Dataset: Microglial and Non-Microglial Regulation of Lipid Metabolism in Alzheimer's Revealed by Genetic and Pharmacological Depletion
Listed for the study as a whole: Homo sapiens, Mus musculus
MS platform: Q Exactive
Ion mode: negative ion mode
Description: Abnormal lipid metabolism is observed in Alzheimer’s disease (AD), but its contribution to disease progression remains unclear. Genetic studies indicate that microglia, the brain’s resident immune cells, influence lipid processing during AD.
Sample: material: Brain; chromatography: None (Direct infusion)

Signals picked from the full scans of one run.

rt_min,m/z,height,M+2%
1.20,832.513,2.0e5,-
1.20,724.429,1.4e5,-
1.21,715.564,1.1e5,-
1.22,904.513,9.6e4,-
1.22,655.504,9.1e4,-
1.23,760.483,1.2e5,-
1.23,872.516,1.1e5,-
1.25,609.946,1.3e5,-
1.26,798.555,4.9e5,-
1.26,802.493,1.1e5,-
1.26,576.951,9.0e4,-
1.26,874.649,8.9e4,-
1.27,832.540,1.1e5,-
1.27,778.533,1.0e5,-
1.27,718.534,9.6e4,-
1.27,960.930,8.9e4,-
1.30,568.264,1.3e5,-
1.30,820.539,1.2e5,-
1.31,776.477,1.1e5,-
1.31,659.943,8.9e4,-
1.32,779.477,1.2e5,-
1.32,864.612,1.1e5,-
1.33,808.545,1.0e5,-
1.33,842.930,9.4e4,-
1.33,805.471,9.2e4,-
1.34,873.593,9.4e4,-
1.34,726.942,9.2e4,-
1.35,822.558,1.9e5,-
1.35,807.674,1.3e5,-
1.35,838.536,1.2e5,-
1.36,830.482,1.6e5,-
1.36,765.536,1.4e5,-
1.36,848.562,1.1e5,-
1.37,509.953,1.3e5,-
1.37,775.931,1.1e5,-
1.37,818.579,1.1e5,-
1.38,992.919,1.2e5,-
1.40,746.557,1.3e5,-
1.40,876.932,9.2e4,-
1.41,908.636,1.1e5,-
1.41,632.445,1.1e5,-
1.41,776.495,1.1e5,-
1.41,760.582,1.1e5,-
1.42,654.556,9.3e4,-
1.43,650.400,9.1e4,-
1.44,776.477,1.2e5,-
1.44,810.596,1.0e5,-
1.44,651.472,8.9e4,-
1.46,832.498,1.5e5,-
1.46,604.513,1.2e5,-
1.46,714.504,9.2e4,-
1.47,684.603,1.1e5,-
1.49,718.535,9.7e4,-
1.50,792.564,1.1e5,-
1.50,753.559,9.7e4,-
1.50,822.478,9.3e4,-
1.51,526.954,1.2e5,-
1.51,592.946,1.1e5,-
1.52,805.471,1.1e5,-
1.52,898.505,1.1e5,-
1.53,768.513,2.1e5,-
1.53,892.641,2.1e5,-
1.53,851.492,1.0e5,-
1.53,741.500,1.0e5,-
1.53,815.722,1.0e5,-
1.55,633.501,9.6e4,-
1.58,702.541,1.1e5,-
1.58,976.925,9.2e4,-
1.59,509.953,1.3e5,-
1.60,873.592,9.2e4,-
1.60,718.535,1.1e5,-
1.60,849.572,8.8e4,-
1.61,856.496,9.8e4,-
1.61,809.562,9.6e4,-
1.62,820.539,9.0e4,-
1.63,856.533,9.4e4,-
1.65,798.555,7.6e5,-
1.65,787.526,4.4e5,-
1.65,822.557,2.0e5,-
1.65,843.627,1.4e5,-
1.65,849.593,1.3e5,-
1.65,659.943,1.1e5,-
1.65,912.456,1.0e5,-
1.65,843.590,9.1e4,-
1.66,851.493,1.0e5,-
1.66,626.948,9.3e4,-
1.67,876.482,1.1e5,-
1.67,715.565,1.0e5,-
1.67,876.932,9.8e4,-
1.67,724.428,1.6e5,-
1.69,823.540,1.2e5,-
1.69,725.935,9.1e4,-
1.71,904.513,1.4e5,-
1.71,942.922,9.2e4,-
1.73,765.536,1.7e5,-
1.73,879.497,1.2e5,-
1.73,576.951,1.0e5,-
1.74,642.942,1.4e5,-
1.74,542.949,1.1e5,-
1.74,747.432,9.6e4,-
1.74,746.556,1.1e5,-
1.74,818.579,1.0e5,-
1.74,791.596,9.5e4,-
1.75,780.511,2.5e5,-
1.76,501.278,8.8e4,-
1.77,845.542,1.2e5,-
1.77,884.444,9.4e4,-
1.77,821.465,9.3e4,-
1.77,848.562,9.1e4,-
1.78,880.608,1.3e5,-
1.78,754.548,1.2e5,-
1.78,655.504,9.9e4,-
1.78,626.524,9.7e4,-
1.78,776.495,9.3e4,-
1.78,802.493,8.9e4,-
1.79,851.522,1.1e5,-
1.79,821.606,9.5e4,-
1.80,832.498,1.2e5,-
1.80,768.455,1.2e5,-
1.80,654.556,1.1e5,-
1.81,850.488,2.2e5,-
1.81,822.557,2.0e5,-
1.81,681.500,1.4e5,-
1.81,819.571,1.2e5,-
1.81,858.654,1.1e5,-
1.81,876.483,1.1e5,-
1.81,633.501,1.1e5,-
1.81,751.425,1.1e5,-
1.81,746.408,1.0e5,-
1.84,778.533,1.4e5,-
1.84,770.565,1.1e5,-
1.84,861.545,1.1e5,-
1.84,886.504,1.0e5,-
1.85,748.523,5.9e5,-
1.85,820.538,1.3e5,-
1.85,868.539,9.5e4,-
1.88,718.534,1.5e5,-
1.88,832.541,9.0e4,-
1.88,848.650,2.4e5,-
1.88,845.606,1.1e5,-
1.88,651.472,9.4e4,-
1.88,815.515,9.0e4,-
1.89,592.945,1.5e5,-
1.89,851.492,1.0e5,-
1.89,874.649,1.0e5,-
1.89,851.608,9.8e4,-
1.90,826.936,1.1e5,-
1.91,760.581,9.9e4,-
1.91,775.931,9.0e4,-
1.91,864.612,9.0e4,-
1.92,822.557,2.0e5,-
1.93,833.516,1.3e5,-
1.93,526.954,9.3e4,-
1.94,898.484,1.2e5,-
1.94,730.562,1.2e5,-
1.94,856.515,1.1e5,-
1.94,953.835,9.2e4,-
1.94,870.924,9.0e4,-
1.95,754.511,1.1e5,-
1.97,747.432,1.1e5,-
1.97,684.603,1.0e5,-
1.97,628.379,9.3e4,-
1.98,848.650,2.5e5,-
1.98,908.636,1.3e5,-
1.99,821.606,1.3e5,-
1.99,880.608,1.3e5,-
1.99,791.596,1.1e5,-
1.99,709.940,9.2e4,-
2.00,832.498,1.1e5,-
2.00,591.399,1.0e5,-
2.00,730.562,1.0e5,-
2.00,858.654,9.2e4,-
2.01,656.572,1.3e5,-
2.01,676.945,1.0e5,-
2.02,798.555,5.4e5,-
2.02,809.561,9.6e4,-
2.03,793.555,1.9e5,-
2.03,715.564,1.4e5,-
2.03,576.951,1.1e5,-
2.04,765.536,1.5e5,-
2.04,752.555,1.3e5,-
2.04,860.937,1.2e5,-
2.04,776.495,9.9e4,-
2.05,800.561,1.3e5,-
2.05,849.592,8.9e4,-
2.06,818.578,1.2e5,-
2.06,872.516,1.1e5,-
2.07,870.618,1.1e5,-
2.08,787.526,4.6e5,-
2.08,760.483,1.1e5,-
2.08,604.513,1.0e5,-
2.08,858.550,9.9e4,-
2.10,779.476,9.3e4,-
2.10,501.278,9.1e4,-
2.11,781.473,1.5e5,-
2.12,823.539,8.9e4,-
2.13,542.949,1.1e5,-
2.13,778.534,9.0e4,-
2.14,746.557,1.0e5,-
2.16,641.524,1.1e5,-
2.17,592.945,1.8e5,-
2.17,880.607,1.3e5,-
2.17,776.477,1.1e5,-
2.17,792.564,1.0e5,-
2.18,748.523,5.3e5,-
2.18,833.516,1.5e5,-
2.18,675.938,1.0e5,-
2.18,875.924,8.8e4,-
2.20,798.554,5.1e5,-
2.22,820.539,1.0e5,-
2.22,876.482,8.9e4,-
2.23,768.455,9.4e4,-
2.24,832.498,1.9e5,-
2.24,898.484,1.1e5,-
2.24,633.501,1.0e5,-
2.24,893.616,9.7e4,-
2.25,526.954,1.1e5,-
2.26,702.541,1.3e5,-
2.26,895.576,1.1e5,-
2.26,832.540,9.1e4,-
2.28,798.555,6.3e5,-
2.28,855.519,1.2e5,-
2.28,776.494,9.9e4,-
2.29,768.513,1.7e5,-
2.29,832.517,9.9e4,-
2.29,659.943,1.1e5,-
2.29,776.477,1.0e5,-
2.30,775.931,9.3e4,-
2.31,810.538,1.3e5,-
2.32,903.601,1.2e5,-
2.32,802.492,9.6e4,-
2.34,866.500,1.1e5,-
2.34,910.934,1.1e5,-
2.34,851.522,9.2e4,-
2.35,675.938,1.2e5,-
2.35,818.578,1.1e5,-
2.35,887.843,9.1e4,-
2.35,944.506,1.2e5,-
2.35,848.561,1.0e5,-
2.36,783.568,1.3e5,-
2.36,810.596,1.2e5,-
2.37,912.456,1.2e5,-
2.37,655.504,1.0e5,-
2.38,822.557,2.4e5,-
2.38,838.632,2.0e5,-
2.38,823.540,1.2e5,-
2.38,778.534,1.1e5,-
2.38,864.612,9.4e4,-
2.38,851.608,8.9e4,-
2.39,787.526,4.7e5,-
2.39,542.949,1.3e5,-
2.39,795.530,1.2e5,-
2.39,676.945,1.1e5,-
2.39,725.934,1.0e5,-
2.39,872.633,1.0e5,-
2.40,681.500,1.2e5,-
2.42,802.493,1.0e5,-
2.42,832.540,1.2e5,-
2.42,626.948,1.0e5,-
2.42,588.952,1.0e5,-
2.43,792.564,1.1e5,-
2.44,752.555,1.5e5,-
2.44,785.486,1.4e5,-
2.44,780.407,1.1e5,-
2.44,768.455,9.3e4,-
2.45,779.477,1.1e5,-
2.45,746.556,1.0e5,-
2.48,675.938,1.1e5,-
2.48,815.515,9.3e4,-
2.49,806.498,1.2e5,-
2.49,754.511,1.2e5,-
2.49,870.924,9.8e4,-
2.49,825.928,1.1e5,-
2.50,832.540,1.1e5,-
2.50,576.951,1.0e5,-
2.50,809.561,9.6e4,-
2.51,754.548,1.1e5,-
2.51,876.482,9.2e4,-
2.53,823.540,1.2e5,-
2.53,878.518,1.1e5,-
2.53,886.919,1.1e5,-
2.53,858.654,1.0e5,-
2.53,958.916,1.0e5,-
2.53,898.505,1.0e5,-
2.54,765.536,1.4e5,-
2.54,820.539,1.0e5,-
2.54,953.834,1.0e5,-
2.55,633.500,9.5e4,-
2.56,780.511,2.6e5,-
2.56,654.556,9.0e4,-
2.56,849.593,8.9e4,-
2.57,760.581,1.3e5,-
2.57,908.920,1.2e5,-
2.57,856.496,1.1e5,-
2.57,893.617,1.1e5,-
2.57,632.445,9.8e4,-
2.57,640.343,9.0e4,-
2.58,838.536,1.4e5,-
2.58,970.917,1.1e5,-
2.59,542.949,1.2e5,-
2.59,776.938,1.0e5,-
2.60,822.557,2.1e5,-
2.60,908.636,1.4e5,-
2.60,718.531,1.4e5,-
2.60,702.541,1.3e5,-
2.60,732.550,1.3e5,-
2.60,754.512,1.1e5,-
2.60,845.542,1.1e5,-
2.60,895.577,1.1e5,-
2.60,889.668,1.1e5,-
2.60,864.612,1.0e5,-
2.60,760.944,9.7e4,-
2.62,793.555,1.8e5,-
2.63,726.942,1.0e5,-
2.63,676.945,9.7e4,-
2.63,810.941,9.1e4,-
2.63,751.425,1.0e5,-
2.64,848.651,2.6e5,-
2.64,588.473,1.1e5,-
2.66,791.596,1.0e5,-
2.67,775.931,1.1e5,-
2.68,851.609,9.1e4,-
2.69,778.533,1.4e5,-
2.69,588.952,9.5e4,-
2.70,798.555,6.2e5,-
2.70,838.633,1.6e5,-
2.70,835.575,9.6e4,-
2.72,878.518,9.7e4,-
2.72,821.606,9.7e4,-
2.73,725.934,1.3e5,-
2.73,912.456,1.2e5,-
2.73,944.506,1.1e5,-
2.73,681.500,1.0e5,-
2.74,718.530,1.5e5,-
2.74,845.542,1.0e5,-
2.74,847.502,9.3e4,-
2.74,730.561,9.1e4,-
2.74,641.524,8.9e4,-
2.76,833.516,1.6e5,-
2.76,850.519,1.5e5,-
2.76,787.526,4.4e5,-
2.76,675.938,1.2e5,-
2.76,832.498,1.0e5,-
2.76,900.482,9.7e4,-
2.76,751.425,9.6e4,-
2.77,856.496,1.3e5,-
2.78,715.565,1.1e5,-
2.79,628.379,1.2e5,-
2.79,772.580,1.1e5,-
2.79,806.498,1.1e5,-
2.79,876.482,9.2e4,-
2.80,898.484,1.1e5,-
2.80,870.924,1.0e5,-
2.81,795.531,1.3e5,-
2.81,908.636,9.9e4,-
2.81,633.501,9.2e4,-
2.81,629.373,8.9e4,-
2.83,822.558,2.2e5,-
2.83,590.497,1.2e5,-
2.83,904.513,1.1e5,-
2.83,709.940,1.0e5,-
2.83,910.934,9.7e4,-
2.83,810.596,9.6e4,-
2.83,873.593,9.4e4,-
2.83,641.524,8.8e4,-
2.83,809.562,1.2e5,-
2.83,849.593,1.0e5,-
2.83,591.399,9.0e4,-
2.84,780.511,2.2e5,-
2.84,793.553,1.4e5,-
2.84,833.502,9.7e4,-
2.84,820.539,9.0e4,-
2.84,741.499,8.9e4,-
2.85,576.951,1.2e5,-
2.85,821.465,1.2e5,-
2.86,625.941,1.4e5,-
2.86,802.493,1.0e5,-
2.86,820.639,9.0e4,-
2.88,783.568,1.1e5,-
2.88,768.455,1.1e5,-
2.88,866.515,9.2e4,-
2.88,588.473,9.1e4,-
2.88,791.596,8.9e4,-
2.90,718.533,1.2e5,-
2.92,746.557,9.6e4,-
2.92,866.500,9.5e4,-
2.93,759.936,1.0e5,-
2.94,752.556,1.2e5,-
2.94,958.916,1.2e5,-
2.94,778.534,1.1e5,-
2.94,858.654,1.0e5,-
2.97,675.938,1.2e5,-
2.98,848.650,2.5e5,-
2.98,527.443,9.9e4,-
2.98,588.952,9.8e4,-
2.98,944.506,9.5e4,-
2.98,848.561,9.0e4,-
2.99,908.636,1.4e5,-
2.99,754.512,9.3e4,-
2.99,818.579,9.1e4,-
